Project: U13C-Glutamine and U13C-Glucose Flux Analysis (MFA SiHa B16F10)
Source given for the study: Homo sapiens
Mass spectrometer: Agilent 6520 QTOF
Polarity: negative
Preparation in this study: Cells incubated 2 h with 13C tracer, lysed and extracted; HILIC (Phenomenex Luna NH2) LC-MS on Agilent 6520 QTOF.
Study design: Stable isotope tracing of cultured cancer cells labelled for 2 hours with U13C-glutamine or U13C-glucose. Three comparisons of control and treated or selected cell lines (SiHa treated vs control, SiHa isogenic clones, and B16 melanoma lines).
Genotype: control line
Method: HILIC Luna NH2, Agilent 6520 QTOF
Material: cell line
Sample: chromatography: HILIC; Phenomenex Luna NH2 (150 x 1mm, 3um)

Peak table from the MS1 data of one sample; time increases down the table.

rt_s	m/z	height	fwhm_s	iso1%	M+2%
1663	291.100	1.2e3	54	-	-
1665	468.166	1.6e3	16	-	-
1665	392.287	1.2e3	9	-	-
1665	287.911	1.0e3	27	-	-
1665	390.256	1.0e3	11	-	-
1666	192.070	1.8e3	160	-	-
1666	413.873	1.7e3	13	-	-
1666	311.114	1.6e3	18	-	-
1666	569.099	1.2e3	22	-	-
1666	418.246	1.1e3	42	-	-
1666	419.088	1.0e3	6	-	-
1667	603.068	2.3e3	28	-	-
1667	177.036	1.5e3	10	-	-
1667	500.842	1.5e3	10	-	-
1667	459.300	1.2e3	8	-	-
1668	247.045	1.2e3	26	-	-
1669	647.074	1.4e3	26	-	-
1669	431.839	1.3e3	9	-	-
1669	366.886	1.1e3	74	-	-
1670	475.301	1.5e3	39	-	-
1670	276.880	1.3e3	21	-	-
1670	514.948	1.1e3	155	-	-
1670	587.105	1.1e3	16	-	-
1671	413.854	1.8e3	4	-	-
1671	537.807	9.9e2	104	-	-
1672	427.140	1.9e3	24	-	-
1673	177.040	1.9e3	76	-	-
1673	345.014	1.5e3	55	-	-
1674	519.852	1.3e3	12	-	-
1674	519.106	1.0e3	8	-	-
1675	210.924	2.7e3	70	-	-
1675	983.009	1.2e3	11	-	-
1676	257.926	2.0e3	10	-	-
1677	431.834	1.4e3	57	-	-
1677	270.937	1.1e3	28	-	-
1677	491.801	1.0e3	26	-	-
1678	208.071	2.1e3	75	-	-
1678	272.098	1.1e3	29	-	-
1678	802.557	1.1e3	14	-	-
1678	595.781	1.0e3	40	-	-
1678	489.292	1.0e3	29	-	-
1679	552.818	2.7e3	103	-	-
1679	288.911	2.6e3	58	-	-
1679	481.179	1.3e3	14	-	-
1680	176.933	1.5e3	28	-	-
1681	195.033	2.3e3	125	-	-
1682	210.928	2.9e3	8	-	-
1683	205.160	1.9e3	17	-	-
1683	276.878	1.3e3	23	-	-
1683	319.888	1.1e3	20	-	-
1684	193.056	1.8e3	91	-	-
1684	177.038	1.8e3	10	-	-
1684	723.493	1.5e3	84	-	-
1684	519.849	1.5e3	41	-	-
1684	249.028	1.3e3	10	-	-
1685	433.138	1.3e3	29	-	-
1685	830.587	1.2e3	15	-	-
1687	481.176	1.9e3	18	-	-
1688	699.493	2.2e3	76	-	-
1688	580.814	1.1e3	91	-	-
1688	410.245	1.0e3	11	-	-
1689	469.212	1.2e3	5	-	-
1689	268.154	1.0e3	17	-	-
1690	855.452	1.1e3	33	-	-
1691	500.839	2.1e3	131	-	-
1692	457.832	2.9e3	128	-	-
1692	533.812	2.0e3	120	-	-
1692	520.848	1.2e3	108	-	-
1693	515.152	1.7e3	29	-	-
1693	267.148	1.4e3	52	-	-
1693	442.870	1.2e3	47	-	-
1693	317.893	1.1e3	66	-	-
1693	489.294	1.1e3	34	-	-
1694	477.840	1.8e3	100	-	-
1694	802.551	1.3e3	27	46	-
1694	448.987	1.1e3	51	-	-
1695	458.830	2.2e3	140	-	-
1695	517.851	1.8e3	91	-	-
1695	777.472	1.1e3	33	-	-
1696	259.922	1.9e3	70	-	-
1696	539.143	1.3e3	56	-	-
1696	196.995	1.1e3	78	-	-
1696	459.300	1.1e3	45	-	-
1697	176.929	1.3e3	20	-	-
1697	287.913	1.2e3	43	-	-
1698	264.007	2.6e3	174	-	-
1698	416.874	1.9e3	81	-	-
1698	293.175	1.3e3	79	-	-
1699	578.816	3.0e3	131	-	-
1699	177.036	2.1e3	20	-	-
1699	399.863	1.9e3	103	-	-
1700	214.914	2.6e3	63	-	-
1701	441.872	1.5e3	110	-	-
1701	700.505	1.1e3	81	-	-
1702	455.835	1.9e3	123	-	-
1702	702.508	1.4e3	79	-	-
1702	596.799	1.1e3	29	-	-
1703	816.576	1.5e3	57	-	-
1703	553.817	1.2e3	85	-	-
1703	268.154	1.2e3	20	-	-
1704	469.235	1.3e3	12	-	-
1704	150.936	1.1e3	97	-	-
1704	501.842	1.0e3	32	-	-
1706	288.909	2.8e3	196	-	-
1706	638.783	1.1e3	52	54	-
1706	769.553	1.0e3	10	-	-
1708	856.605	1.3e3	52	-	-
1708	656.792	1.2e3	69	61	-
1709	318.149	1.6e3	219	30	-
1709	265.002	1.5e3	7	-	-
1709	579.815	1.4e3	113	-	-
1710	407.263	1.2e3	30	-	-
1710	132.937	1.1e3	95	-	-
1711	177.040	1.9e3	32	-	-
1711	325.026	1.1e3	24	-	-
1711	199.171	1.1e3	76	-	-
1711	855.452	1.0e3	43	-	-
1712	333.269	2.1e3	50	-	-
1712	475.301	1.2e3	9	-	-
1713	577.819	1.4e3	54	-	-
1713	209.067	1.1e3	95	-	-
1713	411.243	1.0e3	33	-	-
1713	171.138	1.0e3	57	-	-
1714	830.591	2.4e3	57	62	-
1714	235.181	1.8e3	108	-	-
1714	263.107	1.0e3	10	-	-
1715	247.045	1.7e3	38	-	-
1715	120.036	1.2e3	37	-	-
1715	573.187	1.1e3	30	-	-
1717	553.194	1.9e3	31	-	-
1717	469.236	1.4e3	7	-	-
1717	267.144	1.3e3	6	-	-
1718	768.554	2.2e3	81	-	-
1718	369.241	1.5e3	35	-	-
1718	334.145	1.3e3	85	-	-
1718	494.953	1.1e3	6	-	-
1719	465.142	1.6e3	7	-	-
1720	436.970	2.7e3	241	-	-
1720	501.838	1.1e3	20	-	-
1720	763.173	1.1e3	33	-	-
1721	367.244	3.1e3	44	-	-
1721	393.290	2.6e3	46	-	-
1721	439.877	1.6e3	104	-	-
1721	447.267	1.4e3	50	-	-
1721	407.259	1.1e3	9	-	-
1721	297.152	1.0e3	34	-	-
1721	356.000	1.0e3	57	-	-
1722	176.929	1.2e3	14	-	-
1723	410.246	1.7e3	49	-	-
1724	134.973	1.1e3	92	-	-
1724	192.907	9.9e2	7	-	-
1725	357.997	1.2e3	100	-	-
1726	434.971	2.1e3	81	-	-
1726	259.921	1.8e3	75	-	-
1726	263.102	1.2e3	14	-	-
1726	202.054	1.1e3	133	-	-
1726	883.523	1.0e3	26	-	-
1727	312.986	2.0e3	84	-	-
1727	254.907	1.4e3	89	-	-
1727	499.844	1.3e3	79	-	-
1727	475.293	1.0e3	20	-	-
1728	659.198	2.8e3	77	-	-
1728	413.859	1.8e3	9	-	-
1729	577.819	1.6e3	13	-	-
1729	638.209	1.5e3	34	-	-
1730	325.028	1.2e3	14	-	-
1730	831.599	1.1e3	13	-	-
1730	442.869	1.0e3	98	-	-
1731	441.127	1.3e3	13	-	-
1731	700.502	1.1e3	18	-	-
1732	233.046	1.5e3	12	-	-
1733	494.948	1.3e3	42	-	-
1733	380.974	1.0e3	24	-	-
1734	407.263	1.4e3	61	-	-
1734	577.822	1.3e3	15	-	-
1735	291.099	1.3e3	22	-	-
1735	494.954	1.2e3	14	-	-
1735	168.964	1.2e3	79	-	-
1735	268.154	1.1e3	30	-	-
1736	267.147	1.2e3	32	-	-
1736	656.793	1.0e3	40	-	-
1737	176.931	1.4e3	97	-	-
1737	354.856	1.3e3	52	-	-
1738	312.901	1.9e3	37	-	-
1738	439.112	1.6e3	77	-	-
1739	997.015	1.3e3	87	-	-
1739	287.913	1.0e3	13	-	-
1740	194.937	3.2e3	9	-	-
1740	416.872	1.7e3	65	-	-
1741	285.047	2.7e3	87	-	-
1742	233.044	1.4e3	11	-	-
1742	254.904	1.3e3	9	-	-
1742	793.309	1.3e3	22	-	-
1743	192.903	1.3e3	48	-	-
1743	176.981	1.1e3	16	-	-
1743	753.559	1.0e3	46	-	-
1745	434.971	2.1e3	198	-	-
1746	577.818	1.1e3	74	-	-
1746	769.557	1.1e3	81	-	-
1747	660.201	1.7e3	78	-	-
1747	465.149	1.6e3	39	-	-
1747	416.264	1.0e3	14	-	-
1748	194.935	3.0e3	31	-	-
1749	177.040	2.1e3	69	-	-
1749	233.047	1.8e3	25	-	-
1749	196.903	1.4e3	5	-	-
1751	263.104	1.1e3	31	-	-
1752	330.992	1.9e3	28	-	-
1753	266.151	2.7e3	131	-	-
1753	297.150	9.9e2	16	-	-
1755	673.247	1.2e3	16	55	-
1757	886.552	1.5e3	27	-	-
1758	358.878	1.0e3	42	-	-
1759	861.550	1.4e3	23	-	-
1759	291.101	1.3e3	19	-	-
1761	413.852	1.3e3	5	-	-
1761	444.966	1.0e3	47	-	-
1762	439.112	1.5e3	49	-	-
1762	372.866	1.1e3	26	-	-
1763	885.549	2.5e3	30	-	-
1764	413.862	1.6e3	23	-	-
1764	887.560	1.1e3	26	-	-
1765	334.145	1.1e3	7	-	-
1766	330.291	1.9e3	38	-	-
1766	748.544	9.9e2	37	-	-
1767	887.562	1.2e3	36	-	-
1767	477.840	1.2e3	34	-	-
1770	265.007	1.0e3	14	-	-
1771	194.937	3.0e3	14	-	-
1773	773.533	2.2e3	28	71	-
1773	264.009	1.5e3	9	-	-
1774	312.904	1.5e3	39	-	-
1775	247.047	2.1e3	55	-	-
1775	196.905	1.3e3	38	-	-
1776	996.497	2.2e3	86	-	-
1776	756.630	1.2e3	53	-	-
1777	494.950	1.0e3	40	-	-
1778	293.891	2.7e3	80	-	-
1778	192.905	1.0e3	35	-	-
1779	997.501	1.3e3	55	-	-
1780	275.107	2.2e3	315	-	-
1780	747.553	2.0e3	71	-	-
1781	380.904	1.4e3	27	-	-
1781	334.144	1.1e3	69	-	-
1781	155.058	1.1e3	16	-	-
1781	330.993	1.0e3	11	-	-
1782	919.522	1.9e3	75	-	-
1782	465.146	1.4e3	15	-	-
1783	285.047	2.6e3	100	22	-
1784	306.078	1.5e3	19	-	-
1784	325.027	1.3e3	7	-	-
1785	311.902	1.4e3	49	-	-
1786	249.030	1.4e3	16	-	-
1786	725.509	1.3e3	179	-	-
1787	409.241	1.5e3	45	-	-
1787	270.880	1.3e3	36	-	-
1788	361.192	1.1e3	25	-	-
1793	756.625	1.2e3	15	-	-
1793	330.987	1.1e3	12	-	-
1795	863.562	1.1e3	30	56	-
1797	306.075	1.6e3	23	-	-
1799	176.932	1.0e3	15	-	-
1801	918.519	2.8e3	103	-	-
1801	254.906	1.2e3	20	-	-
1802	413.873	1.2e3	12	-	-
1803	209.934	1.1e3	45	-	-
1804	168.963	1.1e3	38	-	-
1806	413.864	1.2e3	8	-	-
1806	339.897	1.2e3	62	-	-
1808	795.311	1.2e3	47	-	-
1808	325.031	1.1e3	6	-	-
1809	194.936	2.8e3	20	-	-
1810	793.309	2.9e3	64	-	-
1810	247.043	2.3e3	5	-	-
1811	249.026	1.5e3	7	-	-
1811	831.284	1.1e3	49	56	-
1811	330.990	1.0e3	14	-	-
1813	794.310	2.0e3	61	-	-
1813	120.037	1.8e3	83	-	-
1813	211.076	1.7e3	9	-	-
1814	254.905	1.3e3	34	-	-
1815	195.032	1.6e3	24	-	-
1815	829.285	1.6e3	42	70	-
1815	788.543	1.5e3	57	-	-
1815	753.565	1.4e3	16	-	-
1815	399.862	1.1e3	33	-	-
1816	146.028	1.6e3	142	-	-
1816	306.076	1.5e3	168	-	-
1816	406.161	1.5e3	7	-	-
1816	380.905	1.3e3	37	-	-
1817	771.571	1.4e3	72	-	-
1817	291.095	1.3e3	6	-	-
1818	465.150	1.5e3	12	-	-
1818	871.673	1.2e3	67	-	-
1819	259.921	1.3e3	27	-	-
1823	844.606	1.9e3	75	-	-
1824	705.991	2.0e3	173	-	-
1824	997.014	1.4e3	88	-	-
1826	870.624	1.2e3	69	-	-
1826	312.989	1.1e3	11	-	-
1826	155.060	1.0e3	149	-	-
1827	517.853	1.1e3	26	-	-
1828	235.181	1.4e3	45	-	-
1828	845.625	1.0e3	38	-	-
1829	535.808	1.4e3	81	-	-
1829	727.537	1.3e3	35	-	-
1829	311.903	1.2e3	40	-	-
1830	753.561	1.5e3	104	-	-
1830	465.150	1.3e3	10	-	-
1830	778.578	1.0e3	10	-	-
1831	291.099	1.0e3	21	-	-
1832	820.587	1.4e3	146	56	78
1832	265.004	1.3e3	100	-	-
1832	873.663	1.2e3	39	-	-
1832	996.496	1.1e3	32	-	-
1834	274.880	2.6e3	75	-	-
1834	406.159	1.9e3	177	-	-
1834	443.132	1.1e3	59	-	-
1835	194.933	2.8e3	9	14	-
1835	270.882	1.5e3	85	-	-
1836	195.031	1.3e3	12	-	-
1836	818.593	1.2e3	108	-	-
1836	176.929	1.1e3	32	-	-
1836	192.903	1.0e3	34	-	-
1837	752.559	2.8e3	108	-	-
1837	209.067	1.1e3	35	-	-
1837	171.138	1.0e3	25	-	-
1839	334.140	1.1e3	11	-	-
1840	873.671	1.3e3	6	-	-
1841	173.076	1.2e3	37	-	-
1841	413.869	1.2e3	22	-	-
1841	409.239	1.2e3	86	-	-
1842	176.980	1.1e3	10	-	-
1843	465.161	1.4e3	4	-	-
1844	192.070	1.0e3	21	-	-
1845	259.921	1.3e3	42	-	-
1846	771.573	1.6e3	82	-	-
1846	312.904	1.4e3	52	-	-
1849	443.133	1.2e3	7	-	-
1850	770.570	2.9e3	157	-	-
1850	209.070	1.1e3	14	-	-
1852	380.909	1.1e3	10	-	-
1853	517.848	1.0e3	21	-	-
1854	312.985	1.4e3	35	-	-
1854	873.668	1.1e3	31	-	-
1854	176.928	1.1e3	12	-	-
1856	871.682	1.2e3	38	-	-
1857	463.324	1.1e3	41	-	-
1860	141.015	1.1e3	31	-	-
1861	233.046	2.0e3	137	-	-
1862	358.880	1.0e3	104	-	-
1864	312.903	1.2e3	12	-	-
1865	850.611	1.7e3	103	-	-
1866	599.233	1.2e3	74	-	-
1866	132.936	1.1e3	153	-	-
1867	465.155	1.5e3	12	-	-
1867	1041.035	1.2e3	11	-	-
1869	195.033	1.3e3	46	-	-
1870	312.907	1.4e3	4	-	-
1870	701.517	1.3e3	153	-	-
1870	312.987	1.0e3	18	-	-
1872	196.993	1.0e3	35	-	-
1873	211.077	1.9e3	17	-	-
1873	286.099	9.9e2	19	-	-
1874	235.181	1.7e3	58	-	-
1877	255.232	1.7e3	7	-	-
1878	192.068	1.3e3	10	-	-
1882	500.842	1.1e3	16	-	-
1884	439.877	1.0e3	37	-	-
1885	288.909	1.6e3	7	-	-
1886	291.101	1.1e3	15	-	-
1888	880.022	1.6e3	184	-	-
1888	261.060	1.0e3	20	-	-
1889	312.905	1.5e3	42	-	-
1890	266.152	1.0e3	34	-	-
1891	253.020	2.1e3	180	-	-
1891	882.587	1.5e3	105	-	-
1892	194.937	3.2e3	30	-	-
1892	285.046	2.2e3	36	-	-
1892	500.838	1.4e3	159	-	-
1892	355.999	1.0e3	21	-	-
1893	211.078	2.3e3	55	-	-
1893	259.921	1.4e3	34	-	-
1893	146.026	1.3e3	6	-	-
1893	354.854	1.0e3	12	-	-
1894	318.152	9.9e2	7	-	-
1895	465.152	1.4e3	48	-	-
1895	196.903	1.0e3	15	-	-
1896	233.925	2.0e3	12	-	-
1896	173.076	1.2e3	105	-	-
1896	209.067	1.2e3	56	-	-
1897	312.985	1.5e3	89	-	-
1897	272.102	1.0e3	9	-	-
1897	883.588	1.0e3	44	-	-
1898	325.030	1.9e3	68	-	-
1898	176.928	1.2e3	97	-	-
1899	186.973	2.2e3	59	-	-
1899	412.824	1.6e3	103	-	-
1900	120.037	1.3e3	50	-	-
1900	196.994	1.0e3	23	-	-
